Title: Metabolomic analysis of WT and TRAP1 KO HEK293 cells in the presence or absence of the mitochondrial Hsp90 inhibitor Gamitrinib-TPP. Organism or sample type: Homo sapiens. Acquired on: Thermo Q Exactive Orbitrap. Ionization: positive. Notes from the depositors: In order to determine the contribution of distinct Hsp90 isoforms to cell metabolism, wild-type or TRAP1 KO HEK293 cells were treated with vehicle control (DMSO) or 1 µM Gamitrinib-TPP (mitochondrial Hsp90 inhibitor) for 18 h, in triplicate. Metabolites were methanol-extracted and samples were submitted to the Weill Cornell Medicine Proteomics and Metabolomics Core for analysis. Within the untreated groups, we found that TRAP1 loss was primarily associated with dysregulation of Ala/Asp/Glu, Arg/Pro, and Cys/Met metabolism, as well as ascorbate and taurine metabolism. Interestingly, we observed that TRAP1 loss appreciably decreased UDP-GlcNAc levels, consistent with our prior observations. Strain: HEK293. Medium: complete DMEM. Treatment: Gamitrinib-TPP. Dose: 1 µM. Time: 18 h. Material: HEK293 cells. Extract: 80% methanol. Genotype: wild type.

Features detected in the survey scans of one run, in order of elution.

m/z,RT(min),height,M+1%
232.118,9.39,2.8e4,-
343.234,9.39,2.4e4,-
248.005,9.41,3.6e4,-
244.932,9.41,3.5e4,-
411.010,9.41,2.1e4,-
344.983,9.44,3.4e4,-
330.008,9.44,2.0e4,-
352.968,9.44,1.6e4,-
238.012,9.46,6.4e4,-
286.996,9.46,3.1e4,-
86.024,9.46,2.2e4,-
247.079,9.46,1.9e4,-
250.892,9.46,1.6e4,-
246.108,9.46,1.6e4,-
194.048,9.48,2.0e5,7
287.059,9.48,6.1e4,-
184.920,9.48,3.8e4,-
244.129,9.48,3.0e4,-
277.089,9.48,2.5e4,-
148.034,9.48,2.1e4,-
303.036,9.48,1.9e4,-
286.943,9.48,1.8e4,-
226.988,9.50,3.6e4,-
309.041,9.50,2.7e4,-
204.072,9.50,2.3e4,-
265.077,9.52,5.9e4,-
331.023,9.52,3.3e4,-
226.053,9.52,1.8e4,-
175.108,9.55,1.6e5,8
203.103,9.55,2.8e4,-
281.054,9.55,2.7e4,-
104.103,9.55,2.5e4,-
160.901,9.55,2.3e4,-
147.076,9.57,5.1e4,-
189.970,9.57,2.7e4,-
278.123,9.57,2.7e4,-
248.124,9.57,2.6e4,-
173.078,9.57,2.0e4,-
105.104,9.57,1.7e4,-
127.050,9.59,1.7e5,-
